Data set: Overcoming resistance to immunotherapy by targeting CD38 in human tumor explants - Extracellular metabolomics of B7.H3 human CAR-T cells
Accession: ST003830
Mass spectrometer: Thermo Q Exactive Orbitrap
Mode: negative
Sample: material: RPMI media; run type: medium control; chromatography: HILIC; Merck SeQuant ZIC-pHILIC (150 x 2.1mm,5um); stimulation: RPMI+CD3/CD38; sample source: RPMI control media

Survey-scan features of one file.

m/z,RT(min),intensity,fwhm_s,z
215.019,9.76,6.7e5,22,-
248.041,9.76,4.8e5,9,-
427.035,9.76,4.3e5,15,-
266.998,9.76,3.5e5,13,-
185.009,9.76,3.3e5,21,-
304.048,9.78,1.4e6,9,-
390.981,9.78,1.4e6,22,-
533.135,9.78,1.1e6,16,1
214.048,9.78,1.1e6,12,-
276.053,9.78,1.0e6,9,-
273.070,9.78,6.6e5,8,-
200.056,9.78,5.1e5,12,-
245.046,9.78,5.1e5,10,-
303.052,9.78,3.8e5,10,-
295.045,9.78,3.5e5,13,-
275.056,9.78,3.2e5,7,-
278.068,9.78,3.0e5,9,-
321.046,9.80,9.6e5,20,-
377.072,9.80,5.3e5,21,-
333.046,9.80,4.7e5,23,-
377.053,9.80,4.5e5,35,-
405.067,9.80,3.7e5,23,-
104.039,9.80,3.1e5,10,-
372.970,9.82,1.9e6,31,1
319.078,9.82,1.3e6,14,1
409.098,9.82,1.3e6,21,1
363.037,9.82,1.1e6,13,-
146.038,9.82,8.2e5,12,-
351.104,9.82,6.1e5,15,-
409.043,9.82,4.8e5,12,-
344.976,9.82,4.4e5,14,-
240.062,9.82,4.0e5,9,-
360.055,9.82,3.8e5,12,-
262.056,9.82,3.5e5,17,-
379.069,9.84,1.6e6,13,1
391.088,9.84,8.2e5,22,-
205.035,9.84,5.0e5,15,-
351.074,9.84,4.4e5,13,-
152.002,9.84,4.4e5,12,-
340.125,9.86,1.2e6,8,-
307.114,9.86,9.8e5,8,-
134.049,9.86,6.9e5,6,-
187.024,9.86,6.3e5,21,-
184.001,9.86,5.2e5,12,-
292.067,9.86,4.9e5,18,-
276.072,9.86,4.4e5,12,-
232.082,9.86,4.4e5,9,-
151.056,9.86,3.7e5,9,-
198.040,9.86,2.7e5,13,-
488.162,9.88,1.4e6,12,1
315.068,9.88,6.4e5,8,-
107.066,9.88,5.4e5,9,-
371.974,9.88,5.1e5,29,-
321.094,9.88,5.0e5,9,-
359.044,9.88,4.9e5,10,-
331.055,9.88,4.6e5,7,-
337.050,9.88,3.7e5,9,-
172.061,9.88,3.1e5,12,-
337.062,9.89,1.4e6,9,-
290.051,9.89,1.0e6,12,-
186.025,9.89,5.8e5,10,-
250.019,9.89,3.7e5,12,-
181.062,9.89,3.0e5,9,-
267.011,9.91,2.4e6,10,1
275.040,9.91,1.6e6,33,-
297.022,9.91,1.5e6,12,-
216.051,9.91,8.1e5,14,-
162.041,9.91,6.2e5,24,-
343.123,9.91,5.5e5,7,-
353.036,9.91,4.1e5,12,-
231.014,9.91,4.0e5,14,-
218.067,9.91,3.6e5,27,-
145.999,9.91,3.3e5,9,-
228.051,9.91,3.1e5,18,-
186.040,9.93,2.1e6,9,-
198.954,9.95,7.5e5,62,-
189.040,9.95,6.7e5,13,-
258.920,9.95,3.6e5,60,-
301.065,9.97,1.8e6,7,-
265.056,9.97,1.0e6,14,-
144.006,9.97,5.2e5,33,-
271.057,9.97,3.3e5,10,-
182.009,9.97,2.9e5,14,-
323.047,9.97,2.9e5,6,-
274.056,9.99,4.3e5,29,-
132.040,10.01,6.9e5,10,-
335.061,10.01,3.9e5,16,-
346.039,10.01,3.8e5,13,-
160.061,10.03,1.7e6,10,-
474.146,10.03,1.4e6,14,1
270.988,10.03,1.0e6,12,-
266.088,10.03,8.0e5,8,-
169.986,10.03,4.5e5,10,-
330.066,10.03,4.2e5,7,-
267.072,10.03,3.8e5,13,-
236.077,10.03,3.5e5,20,-
292.060,10.03,3.4e5,9,-
450.948,10.03,3.3e5,27,-
257.125,10.03,3.2e5,16,-
220.082,10.03,3.0e5,13,-
114.019,10.05,2.3e6,12,-
175.047,10.05,1.5e6,9,-
172.010,10.05,6.2e5,12,-
433.079,10.05,5.7e5,22,-
133.027,10.05,5.7e5,9,-
442.069,10.05,4.1e5,7,-
272.041,10.05,3.7e5,20,-
276.036,10.05,3.2e5,10,-
232.046,10.05,3.2e5,23,-
411.058,10.07,5.7e5,14,-
102.019,10.07,4.5e5,33,-
309.031,10.07,3.7e5,8,-
303.023,10.07,3.5e5,9,-
224.023,10.09,5.3e5,12,-
246.061,10.11,6.3e5,25,-
202.035,10.11,4.0e5,13,-
319.030,10.11,3.0e5,15,-
363.073,10.13,1.6e6,18,-
395.063,10.13,1.3e6,16,-
171.006,10.13,1.0e6,9,-
283.067,10.13,3.2e5,33,-
333.074,10.13,2.9e5,7,-
336.110,10.14,2.5e6,8,-
160.025,10.14,2.4e6,37,-
319.076,10.14,2.2e6,9,1
125.024,10.14,2.1e6,36,-
506.172,10.14,9.6e5,12,-
229.011,10.14,8.1e5,9,-
336.074,10.14,5.6e5,9,-
212.020,10.14,5.5e5,12,-
199.024,10.14,5.0e5,18,-
259.056,10.14,4.1e5,12,-
351.074,10.14,4.0e5,17,-
306.063,10.14,4.0e5,10,-
190.053,10.14,3.9e5,17,-
251.051,10.14,3.8e5,10,-
461.074,10.14,3.2e5,37,-
221.030,10.14,3.1e5,10,-
477.069,10.14,3.0e5,16,-
381.030,10.14,3.0e5,28,-
335.090,10.14,2.8e5,9,-
221.066,10.16,5.0e5,24,-
275.135,10.16,3.6e5,14,-
394.067,10.16,3.5e5,16,-
514.158,10.16,3.4e5,10,-
291.035,10.16,3.3e5,39,-
143.035,10.18,2.2e6,15,-
346.007,10.18,1.2e6,16,1
264.072,10.18,3.4e5,17,-
285.095,10.18,3.0e5,14,-
122.024,10.20,2.7e6,10,1
256.046,10.20,9.6e5,12,1
345.011,10.20,3.0e5,16,-
308.098,10.22,1.3e6,10,1
267.033,10.22,5.6e5,18,-
351.102,10.24,2.1e6,12,1
127.999,10.24,9.9e5,53,-
243.014,10.24,5.0e5,12,-
277.943,10.24,5.0e5,15,-
279.083,10.24,4.8e5,12,-
338.021,10.24,4.4e5,12,-
248.023,10.24,3.0e5,16,-
172.958,10.26,2.7e6,67,-
329.120,10.26,4.5e5,13,-
371.046,10.26,3.4e5,15,-
442.962,10.26,3.3e5,12,-
144.030,10.26,3.0e5,15,-
227.019,10.26,2.8e5,12,-
268.030,10.28,2.4e6,17,-
186.038,10.28,2.1e6,15,1
337.041,10.28,1.4e6,20,1
100.985,10.28,9.4e5,74,-
193.035,10.28,5.1e5,10,-
364.985,10.28,4.0e5,16,-
316.065,10.30,5.3e5,10,-
204.036,10.30,4.4e5,14,-
378.065,10.32,6.5e5,14,-
301.067,10.32,4.6e5,12,-
355.051,10.32,3.7e5,25,-
196.025,10.32,3.0e5,9,-
382.079,10.34,1.7e6,12,1
208.028,10.34,1.2e6,17,-
219.051,10.34,9.5e5,12,-
381.083,10.34,4.4e5,10,-
302.051,10.34,3.3e5,44,-
318.094,10.34,3.0e5,10,-
396.076,10.36,2.9e5,9,-
73.029,10.38,2.2e6,28,-
580.258,10.38,5.9e5,76,-
468.958,10.38,3.8e5,22,-
76.970,10.39,1.8e6,96,-
218.030,10.39,1.7e6,43,-
347.042,10.39,8.6e5,14,-
339.056,10.39,4.3e5,13,-
389.985,10.39,4.1e5,27,-
296.038,10.41,1.2e6,17,-
362.041,10.41,3.1e5,13,-
258.038,10.43,3.6e5,9,-
129.013,10.43,3.1e5,20,-
152.980,10.45,1.8e6,16,-
423.039,10.45,1.5e6,13,-
487.020,10.45,1.3e6,15,-
405.028,10.45,9.0e5,17,-
403.061,10.45,8.0e5,16,-
505.030,10.45,6.2e5,14,1
361.038,10.45,5.8e5,14,-
213.001,10.45,5.3e5,15,-
395.027,10.45,4.4e5,8,-
486.024,10.45,3.6e5,14,-
116.983,10.45,3.2e5,20,-
319.047,10.45,3.0e5,13,-
294.993,10.47,2.3e6,18,-
336.104,10.47,8.1e5,22,-
313.003,10.47,7.8e5,18,-
377.016,10.47,5.5e5,9,-
250.986,10.47,4.2e5,16,-
208.046,10.47,3.2e5,17,-
157.014,10.47,3.0e5,16,-
146.046,10.49,2.7e6,5,-
132.030,10.49,2.5e6,5,-
217.016,10.49,2.2e6,12,-
365.053,10.49,1.7e6,6,-
175.024,10.49,1.7e6,5,-
363.037,10.49,1.3e6,15,1
381.048,10.49,1.3e6,9,-
154.947,10.49,9.6e5,62,-
379.068,10.49,8.6e5,6,-
232.924,10.49,8.0e5,10,-
343.028,10.49,6.9e5,17,1
364.057,10.49,6.1e5,6,-
559.059,10.49,5.9e5,10,-
147.023,10.49,5.4e5,12,-
216.019,10.49,5.1e5,9,-
335.042,10.49,4.7e5,14,-
173.026,10.49,4.4e5,13,-
120.012,10.51,2.8e6,5,-
83.014,10.51,2.2e6,23,-
245.030,10.51,1.3e6,14,-
441.049,10.51,6.6e5,12,-
281.027,10.51,5.2e5,14,-
251.003,10.51,3.4e5,23,-
251.017,10.51,2.9e5,16,-
443.013,10.53,1.1e6,13,1
293.996,10.53,5.9e5,17,-
520.990,10.53,5.0e5,12,-
488.022,10.53,3.2e5,13,-
425.002,10.55,2.0e6,13,1
130.998,10.55,8.8e5,20,-
228.051,10.55,6.6e5,13,-
502.979,10.55,5.8e5,14,-
475.007,10.55,4.4e5,6,-
74.007,10.55,4.3e5,7,-
446.074,10.55,3.1e5,10,-
71.014,10.57,2.0e6,10,-
453.025,10.57,1.1e6,8,1
431.043,10.57,9.0e5,7,-
387.053,10.57,8.6e5,6,-
191.012,10.57,5.9e5,14,-
471.036,10.57,5.2e5,8,-
503.017,10.57,2.8e5,6,-
501.023,10.59,1.4e6,6,-
96.977,10.59,1.0e6,94,-
276.972,10.59,5.1e5,7,-
86.024,10.59,5.1e5,8,-
369.043,10.59,4.7e5,7,-
439.029,10.59,4.1e5,6,-
413.033,10.59,3.8e5,7,-
523.005,10.59,3.5e5,5,-
243.007,10.59,3.5e5,8,-
153.980,10.59,3.2e5,10,-
479.039,10.59,3.0e5,7,-
417.051,10.59,2.9e5,15,-
247.030,10.61,3.0e6,9,-
240.015,10.61,1.1e6,9,-
117.997,10.61,6.2e5,8,-
74.007,10.61,6.0e5,6,-
278.996,10.61,5.1e5,8,-
341.072,10.61,4.1e5,22,-
233.077,10.61,3.1e5,7,-
146.046,10.63,1.9e6,5,-
132.030,10.63,1.8e6,5,-
365.053,10.63,1.7e6,5,-
358.975,10.63,1.5e6,7,-
294.083,10.63,9.5e5,8,-
379.069,10.63,7.5e5,6,-
456.952,10.63,6.1e5,5,-
399.041,10.63,5.0e5,10,-
310.978,10.63,4.9e5,5,-
265.056,10.63,4.5e5,10,-
249.026,10.63,3.2e5,9,-
424.041,10.64,1.5e6,6,-
379.032,10.64,8.6e5,17,-
175.984,10.64,6.6e5,15,-
423.022,10.64,6.2e5,5,-
242.030,10.64,5.7e5,9,-
395.027,10.64,5.3e5,6,-
330.952,10.64,4.4e5,7,-
302.051,10.64,3.5e5,43,-
248.978,10.64,3.4e5,5,-
434.970,10.66,5.7e5,6,-
136.949,10.66,5.4e5,25,-
296.982,10.68,1.6e6,10,-
394.959,10.68,1.4e6,6,-
314.992,10.68,7.0e5,7,-
245.006,10.68,7.0e5,7,-
304.991,10.68,6.2e5,9,-
312.977,10.68,5.3e5,5,-
295.986,10.68,3.9e5,19,-
118.998,10.68,2.7e5,28,-
176.927,10.70,1.3e6,6,-
245.971,10.70,1.0e6,10,-
280.909,10.70,3.3e5,16,-
386.835,10.70,3.1e5,8,-
198.917,10.72,1.7e6,17,-
176.943,10.72,1.5e6,10,-
474.812,10.72,8.8e5,10,-
86.025,10.72,7.1e5,6,-
194.961,10.72,4.8e5,8,-
256.917,10.72,4.5e5,10,-
432.856,10.72,4.4e5,9,-
386.973,10.72,4.2e5,6,-
194.872,10.72,4.0e5,8,-
260.088,10.72,3.1e5,10,-
488.876,10.74,2.9e6,9,-
586.854,10.74,1.6e6,10,-
684.834,10.74,1.1e6,7,-
732.724,10.74,8.6e5,8,-
202.932,10.74,6.8e5,12,-
436.827,10.74,4.4e5,17,-
156.936,10.74,3.6e5,12,-
526.831,10.74,2.7e5,16,-
316.868,10.76,1.4e6,9,-
397.889,10.76,1.1e6,13,-
652.756,10.76,9.1e5,10,-
782.811,10.76,7.0e5,7,-
255.912,10.76,6.5e5,12,-
618.787,10.76,6.0e5,8,-
256.910,10.76,5.3e5,10,-
634.746,10.76,5.3e5,8,-
122.966,10.76,5.0e5,13,-
538.818,10.76,4.9e5,14,-
259.022,10.76,4.2e5,13,-
572.790,10.76,3.7e5,8,-
880.787,10.76,3.6e5,9,-
308.057,10.76,3.4e5,14,-
154.998,10.76,3.2e5,22,-
238.899,10.76,2.9e5,10,-
312.093,10.76,2.8e5,10,-
610.801,10.78,2.7e6,14,-
132.946,10.78,2.6e6,13,-
140.976,10.78,1.6e6,13,-
510.860,10.78,1.4e6,14,-
412.869,10.78,1.4e6,13,-
496.862,10.78,1.2e6,14,-
172.025,10.78,1.1e6,12,-
134.943,10.78,9.4e5,10,-
330.879,10.78,7.4e5,16,-
360.876,10.78,5.6e5,10,-
608.836,10.78,5.5e5,9,-
300.909,10.78,5.1e5,12,-
80.963,10.78,4.4e5,8,-
314.893,10.78,4.1e5,10,-
298.857,10.78,3.7e5,9,-
205.035,10.78,3.7e5,15,-
139.980,10.78,3.5e5,15,-
138.056,10.78,3.4e5,19,-
706.815,10.78,3.1e5,12,-
296.894,10.78,3.0e5,14,-
167.046,10.78,2.8e5,24,-
96.973,10.80,2.9e6,12,-
314.880,10.80,1.9e6,13,1
394.846,10.80,1.5e6,10,-
96.974,10.80,1.3e6,10,-
103.003,10.80,1.2e6,15,-
175.946,10.80,7.0e5,14,-
428.856,10.80,6.5e5,13,-
232.902,10.80,5.6e5,15,-
237.902,10.80,4.8e5,9,-
296.869,10.80,4.6e5,10,-
96.945,10.80,4.0e5,15,-
220.942,10.80,3.1e5,9,-
143.035,10.82,2.3e6,90,-
88.988,10.82,9.9e5,30,-
118.951,10.82,7.2e5,23,-
458.852,10.82,7.0e5,10,-
108.045,10.82,5.5e5,27,-
554.779,10.82,5.0e5,9,-
126.019,10.82,4.0e5,27,-
200.943,10.82,3.3e5,32,-
371.025,10.84,5.1e5,20,-
216.916,10.84,3.9e5,17,-
311.037,10.84,2.8e5,8,-
236.041,10.86,5.3e5,10,-
632.783,10.86,3.4e5,20,-
130.051,10.88,2.1e6,69,-
363.068,10.88,1.7e6,14,-
234.913,10.88,9.6e5,21,-
252.924,10.88,9.2e5,19,-
221.060,10.88,6.3e5,9,-
206.030,10.88,5.7e5,14,-
